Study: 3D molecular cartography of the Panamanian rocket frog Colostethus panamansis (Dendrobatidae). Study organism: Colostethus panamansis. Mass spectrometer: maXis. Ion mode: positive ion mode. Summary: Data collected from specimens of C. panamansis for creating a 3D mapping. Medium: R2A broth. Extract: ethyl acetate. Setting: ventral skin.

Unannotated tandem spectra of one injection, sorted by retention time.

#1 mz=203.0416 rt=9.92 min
185.0421   999, 186.0473   956
187.0524   254, 125.0058   111
184.0337   76, 153.0713   73
97.0096   73, 109.0100   62
114.9486   49, 154.0774   40
96.9402   33, 103.0544   32

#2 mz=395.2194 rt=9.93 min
163.0757   999, 393.2080   769
283.0861   669, 350.0948   584
372.2739   584, 377.8174   584
113.0586   569, 195.0147   546
335.0609   546, 393.2531   530

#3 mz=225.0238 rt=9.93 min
209.0099   999, 207.0320   762
178.0918   352, 155.9771   322
188.9753   299, 153.0130   283
165.0160   266, 161.0107   263
167.0177   220

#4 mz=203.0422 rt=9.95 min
185.0415   999, 186.0468   905
187.0536   213, 184.0268   161
109.0095   154, 125.0129   127
151.9519   87, 190.1414   75
164.9535   67, 165.9220   61
98.9619   60, 113.9435   57
141.0209   57, 149.0825   56
157.0776   54, 98.0117   52

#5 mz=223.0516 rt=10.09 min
209.0102   999, 190.9994   557
207.0299   501, 210.0069   157
211.0115   154, 192.0035   111
185.0174   96, 155.0212   95
169.0344   95, 208.0292   91
165.0125   85, 109.0803   73
180.9756   71, 212.9699   71
171.0152   69, 196.9741   69
135.0289   65, 191.2340   65
202.9207   62, 210.9865   61
206.1237   58, 191.1391   57

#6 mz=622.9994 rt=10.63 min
540.0056   999, 477.9891   430
558.0159   382, 475.9950   261
393.9694   184, 455.9887   175
413.9747   128, 415.9696   123
331.9525   116, 541.0069   108
353.9546   100, 351.9602   88
457.9850   88, 289.9420   88
329.9557   64, 391.9720   60
269.9363   58, 311.9516   56
559.0148   56, 309.9480   51
333.9515   50, 332.9448   45

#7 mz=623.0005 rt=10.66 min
540.0060   999, 477.9900   379
558.0142   316, 475.9925   248
393.9710   228, 455.9850   192
541.0089   178, 413.9757   117
331.9531   101, 415.9747   92
289.9429   87, 351.9602   80
291.9413   68, 269.9334   66
478.9913   65, 353.9544   58
333.9497   57, 559.0261   54
411.9759   49, 290.9292   48
292.9248   43, 245.9333   43
373.9609   43, 204.9733   42
311.9436   42

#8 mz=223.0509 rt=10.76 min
207.0398   999, 191.0018   958
209.0120   783, 164.0796   654
166.0222   530, 210.0171   515
165.0177   494, 213.0002   438
135.0424   402, 147.0354   391
193.0156   371

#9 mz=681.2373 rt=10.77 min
591.2812   999, 221.1132   354
140.0740   310, 107.0474   289
253.0172   287, 210.8992   281
641.0497   274, 133.0881   271
679.4662   266, 195.1083   258
321.2434   250, 537.2383   243
190.0668   235, 557.1092   235
316.7452   230, 337.0761   230
367.2104   230, 610.9775   230
383.2134   219, 305.0939   214
279.1578   212, 295.0711   212
181.0473   207, 463.2220   201
678.4628   199, 552.3159   196
198.8645   194, 635.2505   194

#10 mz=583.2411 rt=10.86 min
558.0128   999, 303.9917   537
157.1174   532, 97.0652   528
538.2097   514, 327.1411   509
461.9709   420, 298.0850   411
302.1471   411, 580.6086   406
115.0676   392, 319.0837   392
538.2997   388, 209.1105   378
124.0420   359, 144.9918   350
228.8728   341, 358.9893   336
527.1672   336, 285.2342   327
299.0881   322, 204.9741   317
283.1519   313, 407.2163   313

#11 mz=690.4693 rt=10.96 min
549.4888   999, 550.4841   295
269.1306   148, 237.2195   103
551.4947   100, 239.2331   94
331.0767   83, 377.2632   81
97.0636   81, 667.4658   77
485.0492   65, 383.2163   63
123.1183   63, 245.0359   63
121.1034   58, 147.9107   58
220.1371   58, 313.2762   55
161.0154   54, 352.0539   54
387.2061   54, 253.2655   54
669.0070   54, 141.1255   52
355.1896   50, 393.2430   48
265.2597   48, 356.1044   47

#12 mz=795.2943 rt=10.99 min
209.1129   999, 150.9943   924
188.0172   915, 307.0219   823
371.2511   781, 432.9543   773
323.1435   764, 322.2324   756
401.2230   747, 449.1558   747
732.9517   747, 751.4210   747
508.2131   722, 379.2136   705
643.1430   697, 309.1754   680
705.4075   680, 349.1392   655
279.1140   647, 239.1281   630
577.2678   605, 231.0510   596
407.2067   596, 117.0913   588
197.0749   588, 235.0577   588
421.2262   588, 342.0417   579
